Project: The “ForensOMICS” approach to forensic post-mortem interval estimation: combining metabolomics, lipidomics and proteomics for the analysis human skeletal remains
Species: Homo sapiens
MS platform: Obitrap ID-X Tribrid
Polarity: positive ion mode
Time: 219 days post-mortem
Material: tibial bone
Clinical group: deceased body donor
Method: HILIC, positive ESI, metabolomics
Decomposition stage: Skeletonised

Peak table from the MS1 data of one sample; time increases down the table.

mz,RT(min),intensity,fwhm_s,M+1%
196.1074,2.60,1.0e5,6,-
341.1808,2.60,1.0e5,3,-
351.2156,2.60,1.0e5,3,-
164.0813,2.60,1.0e5,2,-
186.1118,2.60,9.9e4,4,-
342.2117,2.60,9.8e4,5,-
188.0699,2.60,9.5e4,4,-
253.1273,2.60,9.3e4,2,-
570.4560,2.60,9.0e4,15,-
211.1436,2.60,8.7e4,5,-
224.1023,2.60,8.5e4,5,-
606.3678,2.60,7.9e4,9,-
168.0762,2.60,7.8e4,6,-
222.1116,2.60,7.8e4,2,-
253.1173,2.60,7.7e4,3,-
275.1382,2.60,7.7e4,3,-
409.2193,2.60,7.7e4,4,-
164.0701,2.60,7.4e4,4,-
140.0701,2.60,6.9e4,6,-
293.1475,2.60,6.2e4,4,-
168.1014,2.60,5.5e4,3,-
138.0657,2.60,5.4e4,5,-
227.1019,2.61,2.8e5,4,-
128.0702,2.61,2.3e5,4,-
474.2899,2.61,2.2e5,3,-
227.1383,2.61,1.8e5,4,-
518.3157,2.61,1.8e5,4,-
383.2690,2.61,1.7e5,2,-
197.0915,2.61,1.7e5,7,-
223.1069,2.61,1.7e5,4,-
229.1176,2.61,1.6e5,3,-
200.2367,2.61,1.6e5,5,-
121.9657,2.61,1.4e5,4,-
149.0704,2.61,1.4e5,4,-
150.0545,2.61,1.3e5,4,-
199.1071,2.61,1.3e5,5,-
355.1968,2.61,1.2e5,3,-
160.0963,2.61,1.2e5,2,-
284.1595,2.61,1.2e5,3,-
180.1013,2.61,1.1e5,6,-
237.1227,2.61,9.6e4,5,-
182.0806,2.61,9.5e4,2,-
266.1485,2.61,8.1e4,3,-
250.1176,2.61,8.1e4,4,-
219.1849,2.61,7.9e4,2,-
171.1850,2.61,7.6e4,5,-
191.0808,2.61,7.5e4,3,-
254.1654,2.61,7.1e4,3,-
210.1120,2.61,5.9e4,5,-
224.1275,2.61,5.7e4,5,-
152.0701,2.62,2.4e5,5,-
267.1697,2.62,1.7e5,4,-
358.1308,2.62,1.1e5,3,-
137.0705,2.62,5.8e4,8,-
357.3468,2.63,3.1e5,3,-
317.2578,2.63,2.9e5,2,-
459.2791,2.63,2.6e5,3,-
340.2840,2.63,2.4e5,3,-
177.1017,2.63,2.3e5,2,-
267.0944,2.63,2.2e5,3,-
272.2577,2.63,2.0e5,3,-
193.1695,2.63,1.8e5,3,-
111.0549,2.63,1.7e5,3,-
562.3415,2.63,1.6e5,5,-
569.3130,2.63,1.5e5,3,-
355.2371,2.63,1.4e5,2,-
526.4300,2.63,1.1e5,37,-
141.0654,2.63,1.1e5,3,-
209.0914,2.63,1.1e5,6,-
266.1108,2.63,1.1e5,2,-
380.1962,2.63,9.6e4,3,-
181.1693,2.63,9.1e4,3,-
282.1440,2.63,8.6e4,6,-
130.0859,2.63,8.0e4,6,-
424.3627,2.63,7.5e4,28,-
220.1074,2.63,7.4e4,4,-
202.0857,2.63,7.3e4,5,-
694.4199,2.63,5.9e4,6,-
525.2867,2.64,2.4e5,3,-
233.0779,2.64,2.4e5,5,-
453.2090,2.64,1.9e5,3,-
174.1120,2.64,1.3e5,4,-
318.2991,2.64,1.3e5,3,-
277.1040,2.64,1.1e5,3,-
241.1175,2.64,1.0e5,6,-
650.3937,2.64,8.1e4,6,-
167.0811,2.64,8.0e4,6,-
203.1537,2.64,6.5e4,5,-
157.1694,2.65,2.3e5,3,-
241.1458,2.65,2.0e5,3,-
107.0699,2.65,1.6e5,3,-
500.3780,2.65,1.3e5,9,-
660.9841,2.65,1.3e5,5,-
308.2211,2.65,1.2e5,2,-
169.1694,2.65,1.0e5,5,-
129.1018,2.65,9.7e4,2,-
171.1123,2.65,7.6e4,3,-
212.1483,2.65,7.5e4,2,-
166.0857,2.66,3.1e5,3,-
379.2485,2.67,2.8e5,4,46
